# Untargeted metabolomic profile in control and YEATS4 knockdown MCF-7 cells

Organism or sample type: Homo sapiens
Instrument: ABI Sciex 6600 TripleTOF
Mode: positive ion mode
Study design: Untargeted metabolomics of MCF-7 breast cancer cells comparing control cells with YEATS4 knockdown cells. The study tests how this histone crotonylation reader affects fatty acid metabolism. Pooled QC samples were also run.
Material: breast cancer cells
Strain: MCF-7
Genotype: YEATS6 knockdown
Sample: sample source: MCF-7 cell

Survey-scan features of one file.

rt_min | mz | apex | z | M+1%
3.06 | 145.081 | 3.9e3 | - | -
3.06 | 298.127 | 3.5e3 | - | -
3.06 | 460.287 | 2.9e3 | 1 | 35
3.06 | 166.078 | 2.4e3 | - | -
3.06 | 293.066 | 2.3e3 | - | -
3.06 | 473.282 | 1.8e3 | 1 | 11
3.07 | 320.111 | 1.8e3 | - | -
3.08 | 144.070 | 1.4e4 | - | -
3.08 | 426.279 | 8.6e3 | 1 | 18
3.08 | 231.179 | 8.6e3 | 1 | 12
3.08 | 150.060 | 7.1e3 | 1 | 9
3.08 | 192.075 | 5.6e3 | - | -
3.08 | 230.024 | 3.8e3 | 1 | 9
3.08 | 146.068 | 3.6e3 | - | -
3.08 | 133.036 | 1.8e3 | - | -
3.09 | 236.042 | 2.3e3 | - | -
3.11 | 148.047 | 6.2e3 | - | -
3.12 | 286.213 | 1.7e3 | 1 | 22
3.13 | 152.076 | 4.6e3 | 1 | 9
3.13 | 254.127 | 2.0e3 | 1 | 21
3.14 | 111.058 | 3.6e3 | - | -
3.14 | 360.289 | 2.8e3 | 1 | 22
3.14 | 249.136 | 2.8e3 | - | -
3.14 | 295.177 | 1.6e3 | 1 | 21
3.17 | 123.059 | 5.9e3 | - | -
3.17 | 358.273 | 3.0e3 | 1 | 21
3.17 | 89.044 | 2.2e3 | - | -
3.21 | 297.136 | 5.1e3 | - | -
3.21 | 180.985 | 4.5e3 | 1 | 5
3.21 | 415.228 | 1.5e3 | - | -
3.22 | 274.212 | 8.0e3 | - | -
3.22 | 455.207 | 5.0e3 | 1 | 22
3.22 | 228.106 | 3.8e3 | - | -
3.22 | 250.088 | 3.1e3 | - | -
3.24 | 447.245 | 6.0e3 | 1 | 17
3.24 | 469.229 | 2.6e3 | 1 | 22
3.24 | 492.304 | 1.7e3 | 1 | 31
3.26 | 262.991 | 3.0e3 | - | -
3.27 | 266.118 | 3.7e3 | - | -
3.28 | 254.112 | 4.5e3 | 1 | 14
3.28 | 107.052 | 2.0e3 | - | -
3.28 | 402.221 | 1.6e3 | 1 | 25
3.30 | 377.161 | 4.1e3 | 1 | 21
3.30 | 332.178 | 1.4e3 | - | -
3.31 | 267.143 | 1.8e3 | - | -
3.32 | 124.028 | 6.3e3 | - | -
3.33 | 333.096 | 5.5e3 | 1 | 17
3.33 | 120.084 | 5.3e3 | - | -
3.33 | 340.200 | 4.6e3 | - | -
3.33 | 277.129 | 2.8e3 | 1 | 16
3.33 | 259.117 | 1.7e3 | - | -
3.34 | 272.196 | 2.2e3 | - | -
3.36 | 332.257 | 5.7e3 | 1 | 16
3.36 | 233.138 | 2.2e3 | - | -
3.39 | 314.159 | 2.9e3 | 1 | 22
3.39 | 245.068 | 2.3e3 | - | -
3.39 | 201.119 | 2.1e3 | - | -
3.40 | 367.071 | 1.3e4 | 1 | 13
3.40 | 127.101 | 1.3e4 | 1 | 8
3.40 | 159.033 | 1.2e4 | 1 | 6
3.40 | 537.190 | 1.2e4 | - | -
3.40 | 395.194 | 5.5e3 | 1 | 17
3.40 | 635.165 | 3.6e3 | 1 | 33
3.40 | 330.241 | 2.4e3 | 1 | 22
3.40 | 566.287 | 2.4e3 | - | -
3.40 | 302.209 | 2.1e3 | 1 | 19
3.40 | 341.169 | 1.7e3 | - | -
3.40 | 136.637 | 1.7e3 | - | -
3.40 | 843.235 | 1.5e3 | - | -
3.40 | 260.967 | 1.4e3 | - | -
3.41 | 119.039 | 5.0e3 | - | -
3.41 | 404.158 | 3.2e3 | 1 | 23
3.41 | 357.203 | 2.9e3 | 1 | 21
3.41 | 382.162 | 1.8e3 | - | -
3.41 | 102.971 | 1.8e3 | - | -
3.41 | 351.092 | 1.5e3 | - | -
3.43 | 180.108 | 3.2e3 | - | -
3.45 | 414.971 | 3.8e3 | - | -
3.45 | 241.997 | 1.4e3 | - | -
3.47 | 397.198 | 2.3e3 | - | -
3.48 | 338.981 | 6.8e3 | - | -
3.48 | 157.022 | 3.8e3 | - | -
3.48 | 129.106 | 2.9e3 | - | -
3.48 | 243.143 | 2.7e3 | - | -
3.48 | 323.002 | 1.6e3 | - | -
3.48 | 84.083 | 1.4e3 | - | -
3.49 | 442.138 | 1.0e4 | 1 | 15
3.52 | 250.035 | 8.4e3 | - | -
3.52 | 627.213 | 5.1e3 | 1 | 28
3.52 | 214.961 | 4.3e3 | - | -
3.52 | 110.038 | 3.9e3 | - | -
3.52 | 296.161 | 2.9e3 | 1 | 17
3.52 | 303.118 | 2.5e3 | 1 | 16
3.54 | 124.028 | 6.9e3 | - | -
3.54 | 159.002 | 2.8e3 | - | -
3.54 | 83.012 | 2.2e3 | - | -
3.54 | 753.480 | 1.4e3 | 1 | 40
3.55 | 146.032 | 7.7e3 | - | -
3.55 | 240.996 | 5.6e3 | - | -
3.55 | 188.134 | 5.3e3 | 1 | 13
3.55 | 142.127 | 5.3e3 | - | -
3.55 | 258.179 | 4.6e3 | 1 | 15
3.56 | 524.320 | 6.4e3 | 1 | 25
3.56 | 134.031 | 4.8e3 | - | -
3.56 | 88.024 | 2.2e3 | - | -
3.58 | 160.081 | 6.6e3 | 1 | 14
3.59 | 286.986 | 6.6e3 | - | -
3.59 | 223.115 | 3.2e3 | - | -
3.60 | 272.196 | 1.5e4 | 1 | 16
3.60 | 166.091 | 1.9e3 | - | -
3.60 | 645.330 | 1.5e3 | 1 | 36
3.61 | 217.091 | 5.7e3 | - | -
3.61 | 144.070 | 4.8e3 | - | -
3.61 | 148.065 | 2.2e3 | - | -
3.61 | 752.396 | 1.5e3 | - | -
3.62 | 266.100 | 1.0e4 | 1 | 14
3.62 | 263.149 | 7.9e3 | 1 | 14
3.62 | 241.009 | 7.4e3 | - | -
3.62 | 235.103 | 6.0e3 | 1 | 12
3.62 | 361.288 | 4.1e3 | 1 | 30
3.62 | 191.055 | 3.3e3 | - | -
3.62 | 496.287 | 3.1e3 | 1 | 27
3.62 | 621.328 | 3.1e3 | 1 | 31
3.62 | 288.203 | 1.9e3 | - | -
3.62 | 465.364 | 1.8e3 | 1 | 29
3.62 | 118.090 | 1.4e3 | - | -
3.64 | 347.010 | 7.3e3 | - | -
3.64 | 526.336 | 3.5e3 | 1 | 31
3.64 | 414.349 | 2.1e3 | 1 | 24
3.64 | 363.303 | 1.8e3 | 1 | 24
3.65 | 189.014 | 4.3e3 | - | -
3.65 | 229.104 | 3.1e3 | - | -
3.66 | 339.304 | 1.0e4 | 1 | 26
3.66 | 253.128 | 7.3e3 | 1 | 13
3.66 | 599.343 | 4.6e3 | 1 | 34
3.66 | 305.108 | 2.9e3 | 1 | 21
3.66 | 175.124 | 2.4e3 | - | -
3.66 | 528.360 | 2.3e3 | 1 | 31
3.66 | 581.330 | 1.9e3 | - | -
3.66 | 637.294 | 1.6e3 | - | -
3.67 | 119.076 | 1.2e4 | - | -
3.67 | 437.050 | 7.3e3 | 1 | 27
3.67 | 238.002 | 6.9e3 | - | -
3.67 | 279.031 | 5.1e3 | - | -
3.67 | 141.014 | 3.6e3 | - | -
3.67 | 328.039 | 3.6e3 | - | -
3.67 | 300.023 | 2.6e3 | - | -
3.67 | 91.057 | 2.2e3 | - | -
3.67 | 120.084 | 2.0e3 | - | -
3.67 | 240.001 | 2.0e3 | - | -
3.67 | 183.027 | 1.7e3 | - | -
3.67 | 281.029 | 1.6e3 | - | -
3.68 | 304.223 | 1.3e4 | 1 | 21
3.68 | 298.027 | 8.4e3 | - | -
3.68 | 158.123 | 5.3e3 | - | -
3.68 | 117.061 | 4.4e3 | - | -
3.68 | 223.115 | 3.6e3 | - | -
3.68 | 206.088 | 3.3e3 | - | -
3.68 | 350.021 | 2.5e3 | - | -
3.68 | 160.081 | 2.2e3 | - | -
3.68 | 459.033 | 2.1e3 | - | -
3.68 | 456.023 | 2.1e3 | 1 | 45
3.68 | 285.063 | 1.9e3 | - | -
3.68 | 426.011 | 1.9e3 | - | -
3.68 | 282.048 | 1.8e3 | - | -
3.68 | 320.010 | 1.7e3 | - | -
3.68 | 330.036 | 1.4e3 | - | -
3.69 | 225.078 | 1.2e4 | 1 | 16
3.69 | 230.129 | 3.8e3 | - | -
3.69 | 245.068 | 3.4e3 | - | -
3.71 | 267.152 | 7.5e3 | - | -
3.71 | 429.016 | 2.3e3 | - | -
3.71 | 313.286 | 2.2e3 | 1 | 22
3.72 | 257.085 | 8.3e3 | - | -
3.72 | 273.057 | 6.1e3 | - | -
3.72 | 351.198 | 5.3e3 | - | -
3.72 | 245.431 | 4.8e3 | - | -
3.72 | 301.021 | 2.1e3 | - | -
3.72 | 535.017 | 2.0e3 | 1 | 33
3.72 | 209.086 | 2.0e3 | - | -
3.72 | 208.177 | 1.9e3 | - | -
3.72 | 344.151 | 1.9e3 | - | -
3.72 | 85.030 | 1.4e3 | - | -
3.74 | 311.270 | 7.7e3 | 1 | 27
3.74 | 316.998 | 7.6e3 | - | -
3.74 | 571.313 | 6.1e3 | 1 | 21
3.74 | 233.158 | 3.0e3 | - | -
3.74 | 274.986 | 2.2e3 | - | -
3.74 | 609.266 | 2.2e3 | - | -
3.74 | 553.300 | 1.9e3 | - | -
3.74 | 603.322 | 1.7e3 | - | -
3.75 | 150.082 | 1.2e4 | 1 | 9
3.75 | 601.360 | 9.2e3 | 1 | 33
3.75 | 639.309 | 2.7e3 | 1 | 36
3.75 | 341.317 | 2.6e3 | - | -
3.75 | 100.938 | 2.4e3 | - | -
3.75 | 623.346 | 1.8e3 | 1 | 47
3.75 | 621.326 | 1.5e3 | - | -
3.75 | 512.194 | 1.4e3 | 1 | 33
3.76 | 302.159 | 6.8e3 | - | -
